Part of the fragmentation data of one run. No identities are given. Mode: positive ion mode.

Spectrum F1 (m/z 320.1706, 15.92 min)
{peak 100.0488 469, peak 122.9515 129, peak 129.9493 77, peak 129.9699 49, peak 135.1142 53, peak 141.0633 333, peak 184.9335 56, peak 199.8780 54, peak 201.9253 229, peak 202.9068 999, peak 266.1336 234, peak 270.1527 78, peak 274.1220 86}

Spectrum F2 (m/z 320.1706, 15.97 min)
{peak 100.0470 449, peak 125.0648 192, peak 136.9296 137, peak 136.9560 119, peak 140.9540 999, peak 153.1968 157, peak 158.9394 210, peak 160.9859 295, peak 164.0056 168, peak 176.9465 286, peak 177.1097 386, peak 182.9228 410, peak 190.9056 167, peak 201.8893 111, peak 202.9091 263, peak 215.8620 127, peak 220.9154 168, peak 304.9637 127}

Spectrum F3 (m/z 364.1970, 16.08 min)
{peak 100.0457 356, peak 108.0413 316, peak 129.0661 438, peak 129.9470 327, peak 139.1050 290, peak 147.0262 245, peak 171.8515 199, peak 172.0535 239, peak 179.0588 475, peak 184.9315 512, peak 190.8436 248, peak 197.8518 207, peak 202.9124 376, peak 214.8576 751, peak 214.9211 178, peak 232.8687 999, peak 238.8351 469, peak 285.8034 502}

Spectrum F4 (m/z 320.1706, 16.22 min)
{peak 100.0467 999, peak 102.0613 103, peak 130.0650 81, peak 138.9378 340, peak 152.8941 48, peak 155.0818 319, peak 156.8953 56, peak 160.1235 41, peak 174.1284 164, peak 184.8923 49, peak 198.8514 355, peak 198.8836 269, peak 202.9068 174}

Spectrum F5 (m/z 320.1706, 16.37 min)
{peak 100.0485 999, peak 100.1349 81, peak 109.0999 764, peak 117.0642 294, peak 125.0612 273, peak 126.9421 375, peak 130.8780 226, peak 135.0415 632, peak 149.1026 139, peak 156.0952 189, peak 194.0648 279, peak 202.9010 411, peak 202.9604 245, peak 216.8895 179, peak 232.8708 188, peak 244.8743 434, peak 244.9527 65, peak 262.8972 102}

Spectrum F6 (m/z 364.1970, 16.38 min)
{peak 101.0563 168, peak 109.0245 579, peak 119.0438 254, peak 132.9650 122, peak 144.9237 879, peak 145.0139 316, peak 151.0744 401, peak 152.9438 192, peak 187.1484 308, peak 202.2074 161, peak 202.8226 540, peak 205.0892 455, peak 214.8536 999, peak 230.8629 801, peak 232.8651 462, peak 233.0204 118, peak 280.8959 107, peak 348.1692 120}

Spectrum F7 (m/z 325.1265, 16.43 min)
{peak 128.0571 418, peak 134.8939 150, peak 134.9346 57, peak 163.1206 50, peak 184.8922 93, peak 198.9332 82, peak 215.9659 47, peak 220.9151 999, peak 251.2260 148, peak 262.8671 79, peak 306.8419 365}

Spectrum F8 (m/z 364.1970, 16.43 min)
{peak 100.0481 999, peak 100.0957 71, peak 108.0477 355, peak 119.0867 104, peak 136.0589 584, peak 157.1010 607, peak 172.8729 169, peak 177.1009 246, peak 184.9444 77, peak 202.9019 118, peak 212.8605 112, peak 214.8518 126, peak 215.8696 719, peak 216.8598 68, peak 220.9180 662, peak 232.8675 728, peak 263.8359 62, peak 280.8928 122}

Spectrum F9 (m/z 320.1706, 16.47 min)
{peak 100.0500 999, peak 101.0470 563, peak 101.0919 86, peak 103.0025 86, peak 111.0428 129, peak 125.0560 221, peak 128.9464 154, peak 150.9603 170, peak 151.8968 319, peak 153.0488 161, peak 183.0312 226, peak 198.9378 112, peak 202.9082 263, peak 204.9049 138, peak 214.8573 291, peak 216.9589 80, peak 217.2544 99, peak 218.0174 192}

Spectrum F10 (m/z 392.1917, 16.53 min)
{peak 100.0434 999, peak 108.0475 593, peak 113.0569 93, peak 124.9186 645, peak 136.0603 539, peak 136.0948 68, peak 140.9523 285, peak 194.8117 67, peak 200.1286 329, peak 204.0453 163, peak 207.1063 125, peak 209.1630 254, peak 214.8513 536, peak 216.2617 74, peak 234.8519 114, peak 284.0549 197, peak 286.7790 77, peak 294.8350 245}

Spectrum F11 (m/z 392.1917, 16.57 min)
{peak 100.0479 999, peak 101.0191 327, peak 108.0398 109, peak 118.0751 80, peak 118.1000 87, peak 120.9547 162, peak 123.0553 306, peak 136.0628 235, peak 186.0966 160, peak 230.0131 88, peak 249.8705 74, peak 250.9709 95, peak 258.8578 81, peak 258.9005 293, peak 275.2389 99, peak 283.1701 207, peak 294.8452 218, peak 337.1827 116}

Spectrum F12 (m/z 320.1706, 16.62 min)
{peak 100.0439 999, peak 101.0504 250, peak 101.0815 61, peak 101.1362 56, peak 115.0560 83, peak 115.0840 147, peak 118.9246 327, peak 140.9590 87, peak 141.0730 385, peak 151.0871 415, peak 160.9192 275, peak 162.8742 156, peak 173.0586 279, peak 184.8965 367, peak 197.0889 89, peak 202.8985 142, peak 292.0479 79, peak 302.7385 62}

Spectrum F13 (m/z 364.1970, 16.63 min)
{peak 119.0847 367, peak 134.8996 141, peak 151.9585 59, peak 152.8925 191, peak 155.0137 130, peak 183.0363 151, peak 198.9241 51, peak 202.9095 100, peak 207.9624 218, peak 214.8570 123, peak 215.1055 61, peak 218.0529 51, peak 232.8660 999, peak 232.9580 70, peak 293.8405 61, peak 293.9402 53, peak 314.8190 188, peak 349.1975 90}

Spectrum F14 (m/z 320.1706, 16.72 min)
{peak 100.0479 999, peak 100.1064 55, peak 101.0512 86, peak 127.0501 72, peak 128.0765 68, peak 130.8682 141, peak 143.9114 57, peak 145.0671 152, peak 170.9258 47, peak 184.8953 170, peak 199.9225 50, peak 214.8580 66, peak 220.9239 163, peak 226.7734 80}

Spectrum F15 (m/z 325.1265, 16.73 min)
{peak 106.9500 84, peak 107.0880 348, peak 109.0474 999, peak 116.0445 283, peak 124.9537 260, peak 129.0660 264, peak 148.9446 189, peak 159.1245 83, peak 166.0573 163, peak 195.0503 94, peak 198.9041 123, peak 204.9037 76, peak 220.9151 180, peak 221.0750 376, peak 222.0583 56, peak 222.0828 80, peak 234.0709 266, peak 250.0537 94}

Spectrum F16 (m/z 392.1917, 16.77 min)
{peak 100.0477 999, peak 100.0793 165, peak 108.0450 320, peak 108.0717 126, peak 117.9997 125, peak 137.0637 427, peak 137.1283 263, peak 137.1698 77, peak 148.8273 51, peak 149.0010 193, peak 149.0916 218, peak 184.8743 67, peak 206.9298 430, peak 214.8382 80, peak 264.8717 184, peak 277.0391 468, peak 280.9244 50, peak 294.1920 361}

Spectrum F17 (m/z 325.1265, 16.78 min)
{peak 106.9515 72, peak 109.0479 999, peak 115.0487 241, peak 123.0207 90, peak 147.1146 55, peak 148.9313 46, peak 178.8950 253, peak 197.8598 45, peak 204.8953 172, peak 209.1252 86, peak 215.0786 135, peak 220.0598 206, peak 220.9144 245, peak 234.0764 145, peak 238.8295 185, peak 241.0877 88, peak 244.0740 116, peak 247.0815 140}

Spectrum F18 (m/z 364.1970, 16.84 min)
{peak 100.0452 999, peak 100.1098 75, peak 152.9088 102, peak 163.0359 143, peak 172.8670 381, peak 182.9066 95, peak 213.9152 71, peak 214.8598 164, peak 220.9167 160, peak 221.8414 71, peak 227.1672 71, peak 229.0446 183, peak 246.9005 221, peak 246.9435 145, peak 256.8485 72, peak 276.8363 133, peak 289.1223 133, peak 318.8694 77}

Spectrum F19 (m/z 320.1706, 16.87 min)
{peak 100.0491 999, peak 101.1107 138, peak 116.9724 369, peak 117.0027 103, peak 125.0595 654, peak 125.0911 171, peak 129.0670 208, peak 152.8989 226, peak 157.0743 166, peak 159.0104 539, peak 159.8961 235, peak 172.9180 317, peak 203.0958 166, peak 203.1895 158, peak 240.8285 252, peak 242.8984 485, peak 249.8675 120, peak 286.9277 118}

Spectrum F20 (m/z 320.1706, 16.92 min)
{peak 100.0485 999, peak 100.9252 187, peak 101.0478 109, peak 116.9746 585, peak 120.0883 122, peak 136.0630 233, peak 142.9866 118, peak 144.9080 209, peak 168.0484 86, peak 170.8732 102, peak 170.9837 152, peak 188.9053 442, peak 188.9705 81, peak 198.9317 163, peak 202.0197 473, peak 202.8983 494, peak 214.8567 293, peak 288.0224 134}

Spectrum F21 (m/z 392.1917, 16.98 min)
{peak 100.0475 999, peak 100.1090 66, peak 100.9952 55, peak 130.9846 280, peak 136.0623 115, peak 139.0828 42, peak 148.9771 183, peak 149.0193 49, peak 198.0909 88, peak 201.0152 88, peak 206.8311 60, peak 217.8858 47, peak 288.9852 107, peak 309.0149 87}

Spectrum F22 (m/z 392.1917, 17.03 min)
{peak 100.0499 878, peak 101.0493 416, peak 107.0849 235, peak 108.0425 208, peak 136.0597 999, peak 142.0758 171, peak 142.1133 91, peak 155.0294 221, peak 186.0556 185, peak 190.9474 314, peak 204.8504 152, peak 214.8527 107, peak 237.1009 93, peak 240.8383 115, peak 257.9721 158, peak 337.3824 114, peak 358.2141 551, peak 358.2883 119}

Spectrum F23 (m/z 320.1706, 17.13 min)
{peak 100.0482 999, peak 100.8897 55, peak 101.0587 147, peak 125.0269 350, peak 125.0476 278, peak 140.9534 191, peak 141.0405 54, peak 152.8968 89, peak 152.9189 64, peak 156.8883 185, peak 158.8613 52, peak 158.8930 84, peak 182.9161 85, peak 184.9278 128, peak 200.9730 98, peak 202.9090 747, peak 206.9425 162, peak 215.8678 99}

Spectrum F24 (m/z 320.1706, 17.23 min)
{peak 100.0487 999, peak 101.0470 60, peak 109.0647 199, peak 118.1062 60, peak 120.0543 336, peak 135.0950 77, peak 139.1144 71, peak 140.9063 65, peak 140.9522 81, peak 147.9560 230, peak 159.1167 164, peak 160.1067 166, peak 161.0004 120, peak 202.9069 162, peak 202.9408 94, peak 216.9568 85, peak 233.0948 290, peak 282.2311 68}

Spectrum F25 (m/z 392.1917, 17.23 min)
{peak 100.0468 999, peak 101.0468 210, peak 108.0431 184, peak 152.9019 104, peak 168.9354 53, peak 171.0341 59, peak 209.0995 103, peak 259.0909 50, peak 268.7900 77, peak 302.8345 42, peak 336.8464 169}

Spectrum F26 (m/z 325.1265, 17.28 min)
{peak 109.0463 149, peak 111.0442 178, peak 123.9484 522, peak 131.9855 59, peak 147.9212 88, peak 147.9627 49, peak 149.0879 158, peak 149.1773 70, peak 162.9900 302, peak 164.9994 60, peak 202.9084 272, peak 215.0764 62, peak 220.9108 999, peak 221.0115 110, peak 227.0750 118, peak 245.9616 49, peak 254.9026 58, peak 267.1752 58}

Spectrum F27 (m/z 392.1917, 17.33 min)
{peak 100.0472 999, peak 121.0647 123, peak 123.0832 90, peak 128.9481 263, peak 129.8750 455, peak 136.0608 214, peak 150.0658 62, peak 150.9086 152, peak 171.9919 84, peak 192.8527 229, peak 210.9886 248, peak 214.8656 87, peak 220.8699 111, peak 221.0823 43, peak 224.9021 187, peak 256.9686 404, peak 276.8250 208, peak 301.1042 238}

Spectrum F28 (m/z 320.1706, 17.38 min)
{peak 100.9717 49, peak 101.0504 146, peak 116.1331 60, peak 117.0196 290, peak 120.0782 88, peak 125.0646 112, peak 136.9247 126, peak 139.0065 55, peak 152.8957 145, peak 160.9057 103, peak 163.9156 352, peak 168.8993 152, peak 184.8994 98, peak 184.9390 49, peak 187.0320 224, peak 187.9026 119, peak 202.9053 999, peak 258.8006 102}

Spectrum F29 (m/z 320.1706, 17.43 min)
{peak 100.0480 999, peak 101.0854 60, peak 111.0342 93, peak 118.9218 165, peak 140.9658 53, peak 146.0911 131, peak 151.0938 231, peak 152.9049 271, peak 154.9882 228, peak 155.0292 85, peak 163.9497 48, peak 164.9128 119, peak 170.9384 50, peak 180.9649 69, peak 195.9239 42, peak 202.8999 297, peak 214.8502 321, peak 296.1708 58}

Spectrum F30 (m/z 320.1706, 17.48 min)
{peak 100.0435 999, peak 101.0492 300, peak 120.9477 599, peak 121.0798 45, peak 124.9886 200, peak 125.0800 128, peak 125.9642 288, peak 142.0054 70, peak 146.0579 515, peak 148.8346 135, peak 154.9973 60, peak 163.0359 180, peak 171.0622 292, peak 183.0742 79, peak 184.9258 338, peak 202.9153 83, peak 216.2744 46, peak 226.1887 53}

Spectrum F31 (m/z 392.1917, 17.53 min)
{peak 100.0474 999, peak 119.0445 111, peak 128.8691 75, peak 136.0677 72, peak 140.0673 180, peak 140.1190 66, peak 152.8935 301, peak 169.0924 181, peak 172.1071 169, peak 194.8846 215, peak 200.9160 195, peak 206.0603 92, peak 232.8674 297, peak 251.8145 312, peak 266.1672 132, peak 284.0113 85, peak 342.8380 207, peak 342.9237 85}

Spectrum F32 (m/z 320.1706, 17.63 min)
{peak 100.0457 999, peak 101.0609 139, peak 105.0755 48, peak 112.9540 90, peak 118.9149 84, peak 127.0792 62, peak 128.9765 216, peak 153.9047 66, peak 157.9457 88, peak 161.0509 74, peak 187.0533 49, peak 202.8592 69, peak 202.9097 117}

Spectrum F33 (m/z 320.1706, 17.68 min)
{peak 100.0458 999, peak 122.9817 122, peak 125.0638 104, peak 130.8715 75, peak 137.0889 123, peak 138.0098 57, peak 157.0695 84, peak 158.9315 103, peak 168.8999 178, peak 180.9623 512, peak 182.9178 111, peak 186.1178 282, peak 195.0294 175, peak 202.9039 322, peak 218.8073 147, peak 220.9175 116, peak 266.1898 138, peak 309.7106 56}

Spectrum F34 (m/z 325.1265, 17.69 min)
{peak 112.9695 194, peak 132.9031 439, peak 144.0560 231, peak 145.0081 414, peak 157.9914 360, peak 178.9602 350, peak 180.9851 431, peak 186.8949 521, peak 186.9401 136, peak 202.9041 281, peak 204.0935 883, peak 204.9087 379, peak 205.0806 964, peak 215.2194 230, peak 220.9147 999, peak 221.8270 335, peak 238.1524 571, peak 288.7414 230}

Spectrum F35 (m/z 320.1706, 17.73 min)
{peak 100.0489 999, peak 101.0495 270, peak 125.0532 319, peak 129.0854 145, peak 132.9270 44, peak 147.9973 81, peak 165.0680 185, peak 171.0658 81, peak 186.8967 141, peak 202.9069 310, peak 204.8100 94, peak 204.8446 60, peak 213.0033 178, peak 213.0523 54, peak 224.7964 63, peak 241.1185 146, peak 254.2633 43}

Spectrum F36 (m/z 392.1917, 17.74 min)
{peak 100.0479 999, peak 101.0497 487, peak 114.9670 42, peak 119.0346 108, peak 130.0663 73, peak 130.0954 168, peak 197.1006 179, peak 197.1558 59, peak 198.9084 97, peak 215.8633 180, peak 220.9264 202, peak 232.0964 163, peak 256.8413 141, peak 272.8378 222, peak 284.9883 43, peak 288.8525 107, peak 288.9059 48}

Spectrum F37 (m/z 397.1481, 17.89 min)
{peak 151.8897 203, peak 161.0963 165, peak 198.9512 307, peak 198.9858 169, peak 200.0322 289, peak 214.8577 270, peak 214.8815 264, peak 216.9362 455, peak 216.9823 151, peak 232.8736 215, peak 234.8655 999, peak 239.8099 263, peak 242.9186 247, peak 253.7204 218, peak 264.8775 234, peak 270.1595 316, peak 282.8828 264, peak 291.1106 197}

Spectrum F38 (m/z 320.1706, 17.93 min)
{peak 100.0478 722, peak 112.0466 210, peak 112.0766 71, peak 116.9727 74, peak 123.0818 330, peak 123.1194 56, peak 125.0614 251, peak 125.0939 65, peak 126.8669 52, peak 129.0600 580, peak 140.9575 143, peak 154.0705 143, peak 169.0527 220, peak 169.9060 141, peak 196.9587 200, peak 199.9260 258, peak 200.9239 136, peak 202.9085 999}

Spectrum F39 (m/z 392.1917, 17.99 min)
{peak 100.0454 999, peak 101.0693 155, peak 132.9670 80, peak 135.0450 618, peak 136.9253 65, peak 147.0762 53, peak 168.8833 365, peak 169.0387 56, peak 192.0330 87, peak 217.0987 125, peak 218.8623 355, peak 232.8634 52, peak 243.8060 86, peak 292.8413 186, peak 303.7913 114, peak 376.2275 345, peak 376.3621 63}

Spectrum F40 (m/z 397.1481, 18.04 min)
{peak 104.0467 595, peak 119.0382 961, peak 120.0571 385, peak 128.9396 119, peak 139.0739 999, peak 147.8608 544, peak 164.8730 624, peak 205.0914 369, peak 213.7676 197, peak 214.0492 133, peak 232.8810 311, peak 239.0106 188, peak 245.0833 474, peak 254.8752 133, peak 256.0434 121, peak 262.8685 606, peak 320.0416 619, peak 335.0218 120}

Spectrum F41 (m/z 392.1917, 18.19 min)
{peak 100.0471 999, peak 105.0742 185, peak 117.0680 218, peak 118.8632 191, peak 128.0140 235, peak 136.0591 298, peak 158.9155 178, peak 164.9160 363, peak 189.0902 332, peak 232.0069 254, peak 232.8811 209, peak 258.8666 277, peak 288.7997 347, peak 290.8439 209, peak 290.8916 304, peak 298.9178 209, peak 313.1039 139, peak 358.7608 170}

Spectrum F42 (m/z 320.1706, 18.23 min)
{peak 100.0466 999, peak 100.1264 147, peak 101.0419 179, peak 109.0036 279, peak 109.9816 341, peak 125.0616 144, peak 144.0764 230, peak 144.9122 130, peak 147.0641 376, peak 171.0670 587, peak 188.9223 341, peak 198.8781 214, peak 202.9057 215, peak 207.1082 418, peak 220.9101 166, peak 222.8146 135, peak 256.8348 229, peak 279.2168 137}

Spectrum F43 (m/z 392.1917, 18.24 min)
{peak 100.0476 999, peak 100.1096 49, peak 126.0815 69, peak 130.0635 165, peak 130.8952 273, peak 136.0602 53, peak 142.0910 89, peak 160.9608 66, peak 160.9982 46, peak 164.9650 192, peak 205.1695 68, peak 212.8783 47, peak 228.8681 275, peak 233.0562 148, peak 274.8333 100, peak 282.7751 247, peak 314.9633 65}

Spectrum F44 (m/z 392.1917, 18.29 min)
{peak 100.0479 999, peak 112.9018 190, peak 125.0593 50, peak 127.0389 61, peak 145.0957 128, peak 178.9390 108, peak 191.1066 55, peak 237.8331 44, peak 277.1044 92}

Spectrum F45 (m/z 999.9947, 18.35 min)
{peak 212.7688 183, peak 212.8235 476, peak 386.1656 712, peak 397.4408 89, peak 400.8948 89, peak 446.5303 112, peak 457.7500 90, peak 491.8346 91, peak 509.2208 999, peak 561.2453 93, peak 572.3110 91, peak 608.9074 237, peak 640.7657 115, peak 717.8023 178, peak 718.6461 118, peak 719.5227 120, peak 899.5860 107, peak 925.9683 135}

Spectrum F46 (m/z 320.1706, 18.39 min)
{peak 100.0459 999, peak 122.9436 59, peak 134.8937 55, peak 140.9115 62, peak 144.9172 149, peak 158.9234 46, peak 160.9595 89, peak 177.8057 44, peak 202.9146 84, peak 231.9667 265}

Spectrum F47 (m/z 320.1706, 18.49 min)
{peak 100.0488 999, peak 101.0451 130, peak 112.1180 60, peak 125.0597 491, peak 134.8907 215, peak 135.0759 272, peak 140.9605 992, peak 159.0752 254, peak 172.1223 208, peak 180.0647 60, peak 180.9106 59, peak 196.8830 268, peak 202.9092 457, peak 204.2290 69, peak 204.8877 257, peak 229.1460 138, peak 248.0989 149, peak 258.9287 53}

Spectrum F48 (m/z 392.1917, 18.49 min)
{peak 100.0523 999, peak 100.1100 124, peak 101.0470 596, peak 119.0915 205, peak 128.0553 311, peak 136.0650 336, peak 136.0964 138, peak 137.0601 304, peak 140.9146 175, peak 143.0789 314, peak 160.9560 232, peak 182.0473 326, peak 182.9795 149, peak 194.1086 379, peak 194.1443 153, peak 214.8680 132, peak 224.0761 302, peak 278.1873 130}

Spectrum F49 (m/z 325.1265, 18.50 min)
{peak 123.0771 172, peak 136.9989 593, peak 140.9198 103, peak 150.9084 40, peak 162.9145 190, peak 173.0836 147, peak 180.9178 285, peak 192.8936 75, peak 194.8764 52, peak 201.9183 207, peak 202.9055 999, peak 204.9119 103, peak 209.9000 154, peak 220.9145 190, peak 262.8976 65}

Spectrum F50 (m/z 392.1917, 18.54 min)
{peak 100.0506 129, peak 103.0362 525, peak 105.0693 139, peak 108.0415 257, peak 125.8311 73, peak 132.9532 166, peak 135.0772 999, peak 145.8878 56, peak 151.9667 551, peak 177.9121 156, peak 197.1146 227, peak 199.1064 236, peak 204.9929 65, peak 209.0917 283, peak 217.0415 119, peak 289.0130 64, peak 302.9184 67, peak 306.1044 56}

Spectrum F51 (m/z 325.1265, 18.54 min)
{peak 109.1018 200, peak 128.0361 108, peak 147.0798 42, peak 152.1844 50, peak 186.9092 312, peak 190.8530 50, peak 202.9123 999, peak 205.1118 87, peak 220.9252 140, peak 249.3040 51, peak 249.8663 260}

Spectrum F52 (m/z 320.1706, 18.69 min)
{peak 100.0516 507, peak 101.0463 339, peak 110.9712 334, peak 114.9363 63, peak 132.0954 68, peak 140.9492 109, peak 160.9794 120, peak 164.8604 81, peak 167.1685 85, peak 180.9273 242, peak 198.9201 141, peak 202.9127 999, peak 204.8996 245, peak 216.8562 120, peak 216.8978 56, peak 236.8814 59, peak 246.1162 417, peak 248.9781 148}

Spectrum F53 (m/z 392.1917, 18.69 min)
{peak 100.0483 999, peak 100.1112 121, peak 112.9565 121, peak 121.9722 338, peak 136.0576 809, peak 176.0017 198, peak 187.0322 712, peak 188.0847 301, peak 204.9553 194, peak 216.0033 300, peak 218.8625 237, peak 241.8479 242, peak 257.1009 428, peak 286.8644 364, peak 303.7878 161, peak 314.8190 263, peak 314.8664 115, peak 318.8269 334}

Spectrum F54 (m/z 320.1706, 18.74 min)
{peak 100.0449 999, peak 101.0199 77, peak 109.1091 197, peak 110.9885 103, peak 122.9379 276, peak 130.8743 138, peak 141.9129 294, peak 141.9405 87, peak 152.8952 340, peak 160.8350 455, peak 162.0058 61, peak 168.1655 91, peak 171.0659 356, peak 184.8958 175, peak 198.9339 336, peak 202.9154 879, peak 213.8733 79, peak 256.8326 209}

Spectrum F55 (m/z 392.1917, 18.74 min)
{peak 100.0474 795, peak 109.1075 119, peak 117.0502 70, peak 129.0275 105, peak 145.1040 152, peak 151.0763 61, peak 153.0555 60, peak 159.0834 227, peak 168.0901 116, peak 198.8845 232, peak 211.0894 120, peak 212.8294 999, peak 215.1419 141, peak 216.8885 87, peak 220.9176 77, peak 222.1148 103, peak 234.8336 56, peak 279.9881 71}

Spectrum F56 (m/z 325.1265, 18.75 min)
{peak 108.0096 363, peak 118.9398 601, peak 119.0822 485, peak 120.9053 299, peak 121.0348 343, peak 143.0893 255, peak 143.8544 633, peak 160.1061 433, peak 164.9566 362, peak 165.0167 709, peak 181.9824 127, peak 191.0756 524, peak 202.9138 839, peak 203.0060 144, peak 220.9193 999, peak 232.8735 632, peak 268.0726 181, peak 322.9257 132}

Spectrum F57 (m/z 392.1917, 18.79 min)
{peak 100.0472 999, peak 151.0766 110, peak 171.0628 110, peak 171.8997 214, peak 173.0387 57, peak 186.9114 103, peak 202.9271 53, peak 216.8889 128, peak 216.9400 58, peak 222.0881 244, peak 222.7885 40, peak 235.0942 84, peak 236.1717 103, peak 274.8388 136}

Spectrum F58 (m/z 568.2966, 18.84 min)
{peak 100.0446 999, peak 100.0925 75, peak 104.1015 571, peak 143.1166 441, peak 153.9653 76, peak 179.7901 78, peak 183.0663 322, peak 184.0682 723, peak 184.1356 73, peak 192.2027 142, peak 213.0729 254, peak 232.1450 73, peak 290.1644 271, peak 355.7383 182, peak 379.2142 125, peak 379.9488 65, peak 384.7856 218, peak 553.2314 146}

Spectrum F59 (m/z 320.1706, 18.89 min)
{peak 100.0486 260, peak 114.8804 239, peak 115.9699 238, peak 125.0590 391, peak 125.0864 130, peak 144.0848 168, peak 144.9726 186, peak 146.9879 294, peak 158.8698 130, peak 158.9175 108, peak 159.0399 196, peak 171.0559 241, peak 172.8666 739, peak 188.9067 130, peak 198.9865 165, peak 202.9105 999, peak 220.9161 197, peak 220.9489 162}

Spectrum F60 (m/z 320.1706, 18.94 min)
{peak 100.0482 999, peak 102.0967 91, peak 102.9719 64, peak 113.0622 490, peak 114.9830 336, peak 119.0828 251, peak 119.1100 190, peak 125.0633 203, peak 128.9838 180, peak 130.9434 56, peak 152.8993 347, peak 163.1816 101, peak 173.1737 105, peak 180.9815 410, peak 181.0261 109, peak 202.9080 101, peak 231.1062 121, peak 238.8730 175}

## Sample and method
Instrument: 6530 QTOF
Run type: blank
Title: sildenafil 5 species in vitro 4 hours data.
